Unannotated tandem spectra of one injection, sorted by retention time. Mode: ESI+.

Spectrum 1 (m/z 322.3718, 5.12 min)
137.0931: 35; 140.0357: 100; 205.2056: 29; 209.8691: 32; 211.0670: 48; 211.9090: 31; 238.1208: 26; 243.2169: 29; 247.2456: 34; 257.1159: 30; 263.1554: 26; 265.7990: 19; 283.2594: 31; 320.2629: 33

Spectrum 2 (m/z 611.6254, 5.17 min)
111.0423: 69; 140.0653: 79; 190.1167: 75; 209.1059: 74; 223.1250: 100; 245.0604: 71; 261.1419: 97; 265.1246: 79; 317.1867: 69; 353.2420: 66; 459.0482: 67; 467.9624: 66; 489.1498: 66; 513.1744: 100; 532.2339: 85; 548.9431: 80; 577.3704: 72; 580.3192: 69

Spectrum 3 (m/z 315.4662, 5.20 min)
125.0951: 75; 139.1154: 58; 154.1248: 57; 191.0862: 67; 196.9755: 55; 207.1738: 57; 235.0296: 57; 236.0954: 100; 238.1052: 59; 241.2007: 57; 243.1297: 77; 245.0228: 93; 252.0995: 75; 253.0829: 52; 254.2458: 94; 284.1036: 83; 296.8877: 58; 299.2132: 52

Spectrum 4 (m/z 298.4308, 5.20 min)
135.1176: 42; 136.1209: 34; 163.0820: 33; 192.0417: 26; 209.1287: 28; 217.9614: 33; 237.0471: 40; 239.2309: 100; 253.0734: 38; 257.2505: 31; 257.3199: 14; 258.2655: 40; 262.2457: 29; 280.2622: 50; 280.9532: 21; 296.1203: 19; 296.1949: 29

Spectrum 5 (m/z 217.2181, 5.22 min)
104.0095: 74; 111.0419: 71; 135.0039: 37; 169.1202: 63; 174.8764: 79; 174.9264: 34; 176.1073: 60; 209.1023: 74; 215.0362: 61; 215.0916: 100; 215.1413: 65

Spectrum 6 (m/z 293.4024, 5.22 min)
98.1038: 28; 102.0887: 26; 124.1153: 24; 135.0016: 25; 142.1185: 33; 160.1326: 100; 175.0448: 29; 177.0141: 22; 180.0715: 26; 207.1447: 26; 225.2648: 23; 243.0826: 26; 243.9737: 24; 246.9194: 24; 249.9898: 28; 273.2230: 28; 291.1575: 31; 291.2334: 28

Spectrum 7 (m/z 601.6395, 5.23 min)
198.9149: 25; 199.1226: 35; 208.0936: 26; 241.1569: 28; 371.2271: 37; 384.6839: 37; 413.2663: 27; 427.2237: 26; 444.2977: 29; 469.1366: 28; 491.2671: 27; 509.2004: 29; 511.5243: 28; 515.2933: 49; 526.4915: 29; 583.3223: 100; 599.3000: 33; 599.4289: 30

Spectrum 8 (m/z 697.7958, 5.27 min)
131.0684: 82; 232.1434: 98; 241.1849: 88; 266.1714: 75; 305.1791: 72; 311.9947: 73; 313.0992: 68; 313.2086: 87; 407.2217: 90; 409.2599: 88; 451.2831: 75; 546.9156: 68; 593.5931: 92; 599.1226: 82; 635.2675: 100; 678.2623: 68; 680.0460: 85; 692.0271: 82

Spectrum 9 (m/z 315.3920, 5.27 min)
113.8883: 76; 120.0703: 75; 158.9262: 48; 164.9163: 53; 171.9942: 56; 198.8982: 49; 209.0463: 59; 223.1765: 57; 226.9075: 62; 237.8377: 72; 271.0301: 51; 277.2100: 53; 279.2331: 62; 295.2291: 100; 299.2540: 57; 313.2073: 80; 313.2191: 56; 313.2306: 82

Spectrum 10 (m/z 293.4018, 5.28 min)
114.9930: 31; 140.1191: 38; 142.1234: 42; 143.1262: 70; 149.0976: 25; 156.9459: 30; 160.1323: 100; 166.8562: 33; 178.8961: 25; 223.1200: 35; 236.9395: 40; 273.2062: 25; 273.2292: 27; 274.2267: 33; 283.1347: 41; 291.1929: 31; 291.2336: 26; 291.2744: 49

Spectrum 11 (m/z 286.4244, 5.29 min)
80.0636: 7; 113.0619: 7; 128.1060: 8; 137.1302: 8; 165.1312: 8; 225.1847: 7; 226.2190: 9; 238.2528: 18; 246.9825: 8; 249.1919: 6; 250.2498: 7; 251.1998: 7; 252.2352: 6; 267.1953: 7; 268.2637: 100; 269.2658: 37; 270.2629: 7; 271.2795: 7

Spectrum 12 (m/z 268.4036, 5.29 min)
140.0463: 100; 207.2081: 55; 222.7757: 67; 233.1877: 92; 238.2525: 62; 246.9950: 97; 250.2547: 75; 265.9673: 57; 266.1750: 65; 266.7304: 30

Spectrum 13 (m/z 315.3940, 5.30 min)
97.0643: 90; 119.0914: 78; 196.9782: 100; 248.8811: 46; 249.7702: 76; 250.1508: 75; 269.1862: 56; 275.0877: 59; 277.0017: 17; 279.2382: 64; 282.1517: 80; 293.7385: 54; 297.2561: 73; 299.2613: 46; 311.9881: 85; 313.2139: 83

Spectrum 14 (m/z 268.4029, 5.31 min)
95.9307: 52; 139.0474: 64; 163.0438: 93; 164.9242: 77; 177.0066: 100; 185.9856: 61; 195.1172: 75; 211.2055: 70; 224.9012: 71; 249.1668: 64; 251.0706: 82; 266.1653: 70; 266.8149: 23

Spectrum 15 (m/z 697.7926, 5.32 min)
133.0899: 64; 135.1198: 57; 145.0250: 50; 212.0941: 46; 287.1703: 49; 290.2047: 48; 296.0072: 51; 356.8219: 45; 371.3391: 48; 393.3047: 92; 449.1855: 52; 451.2668: 43; 491.3035: 44; 492.3139: 43; 512.4619: 100; 591.2404: 52; 680.4050: 44; 695.4271: 48

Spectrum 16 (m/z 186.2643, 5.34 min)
98.9888: 45; 101.9503: 39; 115.0806: 55; 125.9845: 29; 128.1060: 40; 142.1212: 100; 145.9249: 41; 145.9513: 42; 163.1226: 44

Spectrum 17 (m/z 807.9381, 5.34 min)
124.0801: 16; 126.0548: 17; 213.1182: 18; 217.0810: 18; 255.1190: 17; 296.6751: 14; 386.2082: 18; 393.3082: 100; 394.3123: 30; 395.3182: 25; 397.2938: 15; 414.9759: 16; 421.0004: 14; 437.2225: 15; 482.9422: 17; 681.7706: 15; 785.4133: 18; 797.4647: 18

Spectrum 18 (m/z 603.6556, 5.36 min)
109.1001: 15; 125.0999: 20; 177.1099: 12; 227.1278: 37; 250.8090: 11; 313.8324: 12; 322.0168: 11; 397.2216: 56; 398.1788: 11; 415.2333: 100; 416.2355: 20; 460.0587: 15; 567.3168: 43; 568.3224: 16; 585.3311: 36; 586.3278: 19; 587.3295: 12; 600.8635: 11

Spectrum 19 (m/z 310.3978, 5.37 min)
91.0884: 51; 108.9160: 72; 121.0646: 55; 123.0760: 46; 135.0389: 61; 135.8981: 51; 138.0871: 58; 157.0134: 26; 158.1048: 52; 198.8537: 55; 205.0742: 59; 240.2314: 38; 249.1437: 57; 262.8163: 57; 268.2691: 70; 291.1940: 38; 295.2204: 100

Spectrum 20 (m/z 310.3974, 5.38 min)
95.0869: 48; 109.0989: 55; 111.9561: 50; 165.0879: 45; 191.1028: 40; 235.2861: 59; 259.1425: 43; 263.2166: 40; 268.2712: 100; 274.1450: 64; 289.1431: 57; 290.2166: 41; 293.0811: 38; 295.2173: 32; 303.1949: 21

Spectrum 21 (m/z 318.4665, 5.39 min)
111.1156: 26; 149.8301: 23; 211.0669: 38; 232.1197: 27; 232.9237: 30; 239.0550: 35; 245.0790: 32; 252.2671: 35; 260.0979: 34; 265.2574: 28; 270.2848: 32; 282.2778: 94; 283.2758: 26; 285.1612: 24; 300.2900: 100; 301.2910: 90; 309.1972: 25; 316.3227: 76

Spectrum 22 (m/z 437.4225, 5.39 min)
136.0838: 73; 224.1292: 77; 228.1025: 70; 243.0368: 71; 272.9307: 86; 288.2438: 57; 295.1660: 75; 334.7442: 100; 352.0276: 66; 371.2272: 59; 377.2869: 61; 386.8697: 75; 403.3693: 59; 410.9169: 100; 421.2336: 63; 435.2669: 89; 435.3047: 89; 435.5314: 66

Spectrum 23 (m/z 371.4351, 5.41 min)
163.1203: 12; 203.1813: 8; 218.0263: 8; 251.9640: 8; 259.3061: 11; 268.2626: 100; 269.2704: 16; 270.2617: 9; 293.2788: 11; 310.2233: 21; 310.2549: 8; 326.0358: 9; 355.2794: 10; 357.2210: 15; 359.1716: 9; 363.6843: 9; 369.3093: 9; 369.3524: 9

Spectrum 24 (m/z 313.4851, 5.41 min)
117.9458: 36; 120.0445: 40; 128.0612: 42; 134.0905: 51; 135.0437: 45; 209.1894: 34; 232.0046: 50; 246.9954: 42; 256.0069: 53; 268.2637: 100; 269.2666: 80; 271.2832: 31; 279.2420: 39; 295.1422: 42; 295.2174: 43; 297.1418: 34; 311.1597: 42; 311.2381: 42

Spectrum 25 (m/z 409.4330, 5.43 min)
136.9510: 71; 237.9919: 81; 260.9298: 69; 310.1182: 76; 335.1522: 52; 338.1311: 76; 339.6842: 60; 343.1253: 65; 347.0098: 47; 349.1926: 56; 349.2261: 55; 371.2285: 65; 374.2285: 45; 375.1683: 37; 383.0481: 71; 407.1426: 50; 407.2006: 69; 407.2396: 100

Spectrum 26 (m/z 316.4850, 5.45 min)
84.9281: 67; 106.0883: 75; 137.1351: 56; 165.0932: 69; 184.8129: 60; 211.1481: 78; 227.1301: 64; 227.9315: 60; 243.1023: 100; 255.1514: 80; 257.0746: 60; 261.1389: 80; 277.0388: 87; 280.1572: 55; 309.7541: 53; 314.2104: 55; 314.2880: 71; 314.3300: 65

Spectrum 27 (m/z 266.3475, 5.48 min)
133.0054: 84; 180.1872: 93; 206.0189: 100; 215.1510: 73; 218.9618: 66; 219.1532: 18; 231.2176: 71

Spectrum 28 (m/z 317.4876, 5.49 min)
88.0757: 29; 98.9733: 25; 164.9246: 32; 218.1029: 34; 259.1269: 36; 262.8524: 27; 270.2751: 34; 272.9738: 24; 275.8975: 26; 279.6913: 30; 282.1925: 38; 298.1445: 28; 303.2266: 23; 306.1370: 8; 312.0030: 10; 315.2224: 100; 315.3542: 10; 315.7961: 22

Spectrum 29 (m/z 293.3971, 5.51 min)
135.1131: 18; 137.1304: 19; 141.1152: 15; 160.0449: 31; 160.1329: 100; 161.1316: 25; 177.0069: 26; 191.1469: 20; 213.0488: 15; 220.9948: 23; 234.1218: 13; 237.0934: 15; 277.1744: 25; 278.2288: 18; 279.3118: 9; 291.1588: 22; 291.1944: 22

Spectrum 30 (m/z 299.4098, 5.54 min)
101.0265: 29; 140.0677: 21; 144.0947: 22; 163.0746: 24; 163.1483: 26; 164.9168: 27; 193.0829: 23; 242.1105: 25; 251.1971: 25; 252.2673: 25; 256.0452: 25; 257.2407: 48; 261.2578: 29; 264.2670: 24; 279.0060: 20; 279.2287: 24; 282.2784: 100; 297.2071: 27

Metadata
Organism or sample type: Homo sapiens
Acquired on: maXis
This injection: material: skin swab; clinical group: healthy; extract: ethanol-water (1:1); method: electrospray ionization (positive), C18 reverse phase, maXis Impact
Study: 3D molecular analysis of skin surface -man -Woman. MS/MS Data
